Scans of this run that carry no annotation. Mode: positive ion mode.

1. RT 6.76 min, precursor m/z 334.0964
Low (0-10%): m/z 215.0199
Mid (10-30%): m/z 105.0335; 150.0643
Top (70-100%): m/z 149.0598

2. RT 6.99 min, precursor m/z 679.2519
Low (0-10%): m/z 338.1084; 367.1393
Mid (10-30%): m/z 366.1401
High (30-70%): m/z 337.1038
Top (70-100%): m/z 365.1359

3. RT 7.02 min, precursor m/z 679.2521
Low (0-10%): m/z 338.1089
Mid (10-30%): m/z 366.1391
High (30-70%): m/z 337.1051
Top (70-100%): m/z 365.1354

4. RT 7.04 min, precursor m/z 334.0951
Low (0-10%): m/z 150.0615; 215.0244; 151.0660
High (30-70%): m/z 105.0337
Top (70-100%): m/z 149.0600

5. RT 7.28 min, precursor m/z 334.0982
Low (0-10%): m/z 197.0154
Mid (10-30%): m/z 105.0345; 150.0641
Top (70-100%): m/z 149.0597

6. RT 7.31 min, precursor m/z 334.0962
Low (0-10%): m/z 197.0117; 267.0513
Mid (10-30%): m/z 150.0628; 215.0203
High (30-70%): m/z 105.0335
Top (70-100%): m/z 149.0596

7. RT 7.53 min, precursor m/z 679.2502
Low (0-10%): m/z 338.1061
Mid (10-30%): m/z 366.1399
High (30-70%): m/z 337.1049
Top (70-100%): m/z 365.1358

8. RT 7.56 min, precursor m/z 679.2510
Low (0-10%): m/z 367.1452
Mid (10-30%): m/z 366.1406; 338.1085
High (30-70%): m/z 337.1048
Top (70-100%): m/z 365.1360

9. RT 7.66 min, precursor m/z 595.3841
Low (0-10%): m/z 337.1060
Mid (10-30%): m/z 407.0579
Top (70-100%): m/z 595.3802

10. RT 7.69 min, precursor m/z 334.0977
Low (0-10%): m/z 215.0219; 197.0111
Mid (10-30%): m/z 150.0602
High (30-70%): m/z 105.0354
Top (70-100%): m/z 149.0600

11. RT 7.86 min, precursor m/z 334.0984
Low (0-10%): m/z 215.0210; 160.9913; 197.0116
Mid (10-30%): m/z 105.0343; 150.0638
Top (70-100%): m/z 149.0594

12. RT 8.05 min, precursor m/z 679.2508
Low (0-10%): m/z 367.1454
Mid (10-30%): m/z 366.1393; 338.1093
High (30-70%): m/z 337.1050
Top (70-100%): m/z 365.1358

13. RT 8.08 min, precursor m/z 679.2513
Low (0-10%): m/z 338.1079; 367.1399
Mid (10-30%): m/z 366.1384
High (30-70%): m/z 337.1059
Top (70-100%): m/z 365.1361

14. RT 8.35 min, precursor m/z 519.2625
Low (0-10%): m/z 251.0450; 308.1178
Mid (10-30%): m/z 307.1083; 363.1726
Top (70-100%): m/z 519.2618

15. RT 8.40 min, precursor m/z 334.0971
Low (0-10%): m/z 150.0614
Mid (10-30%): m/z 105.0337
Top (70-100%): m/z 149.0588

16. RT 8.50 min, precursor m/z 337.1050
Mid (10-30%): m/z 224.1286
Top (70-100%): m/z 337.1043

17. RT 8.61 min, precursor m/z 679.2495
Low (0-10%): m/z 338.1056; 367.1451
Mid (10-30%): m/z 366.1392
High (30-70%): m/z 337.1045
Top (70-100%): m/z 365.1363

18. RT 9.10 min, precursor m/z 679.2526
Low (0-10%): m/z 338.1072; 367.1439
Mid (10-30%): m/z 366.1401
High (30-70%): m/z 337.1049
Top (70-100%): m/z 365.1355

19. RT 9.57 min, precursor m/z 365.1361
Mid (10-30%): m/z 243.0981
Top (70-100%): m/z 365.1363

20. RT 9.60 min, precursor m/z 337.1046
Low (0-10%): m/z 299.3104; 256.2640
Mid (10-30%): m/z 298.3098
Top (70-100%): m/z 337.1047

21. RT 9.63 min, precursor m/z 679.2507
Mid (10-30%): m/z 366.1400; 338.1075
High (30-70%): m/z 337.1049
Top (70-100%): m/z 365.1364

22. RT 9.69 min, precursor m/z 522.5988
Low (0-10%): m/z 337.1037
Top (70-100%): m/z 522.5983

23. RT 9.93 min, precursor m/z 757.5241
Low (0-10%): m/z 505.3314; 338.1142; 337.1096; 284.8168; 365.1404
Top (70-100%): m/z 757.5186

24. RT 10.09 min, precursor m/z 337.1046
Top (70-100%): m/z 337.1038

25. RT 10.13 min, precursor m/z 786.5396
Low (0-10%): m/z 338.1041; 621.4221
Mid (10-30%): m/z 184.0741; 337.1038; 365.1377
Top (70-100%): m/z 786.5392

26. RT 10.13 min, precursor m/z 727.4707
Low (0-10%): m/z 365.1320; 704.4629
Mid (10-30%): m/z 337.1034
Top (70-100%): m/z 727.4716

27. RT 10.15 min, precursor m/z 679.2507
Low (0-10%): m/z 338.1085; 367.1451
Mid (10-30%): m/z 366.1404
High (30-70%): m/z 337.1047
Top (70-100%): m/z 365.1361

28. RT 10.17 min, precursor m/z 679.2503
Low (0-10%): m/z 367.1410
Mid (10-30%): m/z 366.1403; 338.1061
High (30-70%): m/z 337.1037
Top (70-100%): m/z 365.1352

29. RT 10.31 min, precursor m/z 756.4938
Low (0-10%): m/z 733.9959; 445.2370; 733.4827
Mid (10-30%): m/z 338.1094
High (30-70%): m/z 337.1061
Top (70-100%): m/z 756.4922

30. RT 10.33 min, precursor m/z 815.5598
Low (0-10%): m/z 338.1048; 365.1365; 186.1224; 184.0760; 448.2985; 447.2920; 795.5412; 505.3443
High (30-70%): m/z 337.1047
Top (70-100%): m/z 815.5587

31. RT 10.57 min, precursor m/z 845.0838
Low (0-10%): m/z 843.5585; 365.1367; 563.3776; 338.1052; 366.1344; 186.1293
Mid (10-30%): m/z 337.1048
Top (70-100%): m/z 845.0809

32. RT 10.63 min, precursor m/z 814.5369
Low (0-10%): m/z 365.1331; 338.1097; 87.0446; 791.5294; 591.3732; 200.1208
Mid (10-30%): m/z 337.1046
Top (70-100%): m/z 814.5349

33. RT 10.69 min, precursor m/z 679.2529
Low (0-10%): m/z 338.1076
Mid (10-30%): m/z 366.1387
High (30-70%): m/z 337.1050
Top (70-100%): m/z 365.1358

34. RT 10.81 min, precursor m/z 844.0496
Low (0-10%): m/z 338.1032; 366.1409; 821.0546; 87.0454
Mid (10-30%): m/z 365.1376
High (30-70%): m/z 337.1061
Top (70-100%): m/z 844.0552

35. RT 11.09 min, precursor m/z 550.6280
Mid (10-30%): m/z 337.1057
Top (70-100%): m/z 550.6271

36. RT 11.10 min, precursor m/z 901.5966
Low (0-10%): m/z 417.2507; 591.3741; 899.6161; 707.4606; 533.3278; 765.4948; 649.4202; 365.1357; 200.1186; 475.2946
Mid (10-30%): m/z 337.1035
Top (70-100%): m/z 901.5972

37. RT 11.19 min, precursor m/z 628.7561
Low (0-10%): m/z 337.1011; 365.1255
Top (70-100%): m/z 628.7604

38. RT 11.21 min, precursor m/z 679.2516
Mid (10-30%): m/z 366.1388; 338.1060
High (30-70%): m/z 337.1046
Top (70-100%): m/z 365.1355

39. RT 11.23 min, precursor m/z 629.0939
Low (0-10%): m/z 337.1037; 389.2503
Top (70-100%): m/z 629.0936

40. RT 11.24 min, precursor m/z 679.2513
Mid (10-30%): m/z 366.1390; 338.1072
High (30-70%): m/z 337.1044
Top (70-100%): m/z 365.1360

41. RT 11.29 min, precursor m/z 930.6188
Low (0-10%): m/z 337.1062; 649.4086; 591.3699; 928.6397; 928.1455; 200.1217; 475.2955; 707.4645; 417.2532; 233.1876; 87.0460; 338.1057
Top (70-100%): m/z 930.6141

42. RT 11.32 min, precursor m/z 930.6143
Low (0-10%): m/z 337.1049; 475.2880; 365.1374; 87.0430; 417.2443; 533.3348; 928.6440; 649.4180
Top (70-100%): m/z 930.6144

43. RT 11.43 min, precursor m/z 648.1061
Mid (10-30%): m/z 648.1068; 338.1086
Top (70-100%): m/z 337.1043

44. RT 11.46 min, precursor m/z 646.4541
Top (70-100%): m/z 337.1050

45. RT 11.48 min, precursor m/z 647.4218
Low (0-10%): m/z 647.4205; 338.1072
Top (70-100%): m/z 337.1049

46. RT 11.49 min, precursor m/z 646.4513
Low (0-10%): m/z 338.1081
Top (70-100%): m/z 337.1046

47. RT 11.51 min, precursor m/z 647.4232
Mid (10-30%): m/z 647.4261; 338.1087
Top (70-100%): m/z 337.1048

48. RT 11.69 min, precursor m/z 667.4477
Low (0-10%): m/z 337.1037; 563.3732; 447.2954; 467.3082; 533.3234; 651.7767
Top (70-100%): m/z 667.4483

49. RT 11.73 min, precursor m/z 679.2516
Mid (10-30%): m/z 366.1389; 338.1078
High (30-70%): m/z 337.1043
Top (70-100%): m/z 365.1365

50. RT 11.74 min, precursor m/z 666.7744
Low (0-10%): m/z 365.1356; 351.1259; 337.1011; 651.4363; 621.4194; 409.2673; 481.3088; 651.7773
Top (70-100%): m/z 666.7693

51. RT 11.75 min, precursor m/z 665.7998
High (30-70%): m/z 663.4573; 380.2491; 158.9638; 409.2662
Top (70-100%): m/z 651.4357; 651.7621; 447.2940

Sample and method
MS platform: maXis
Study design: Untargeted LC-MS/MS metabolomics of commercial and homemade fermented beverages and related liquid foods (beer, wine, kombucha, spirits, kefir and others) from the Global FoodOmics project. Samples differ by product type and there is no experimental intervention.
Run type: blank
Method: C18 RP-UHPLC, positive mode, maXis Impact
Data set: GFOP - Food - Plate3 fermentedLQ
MassIVE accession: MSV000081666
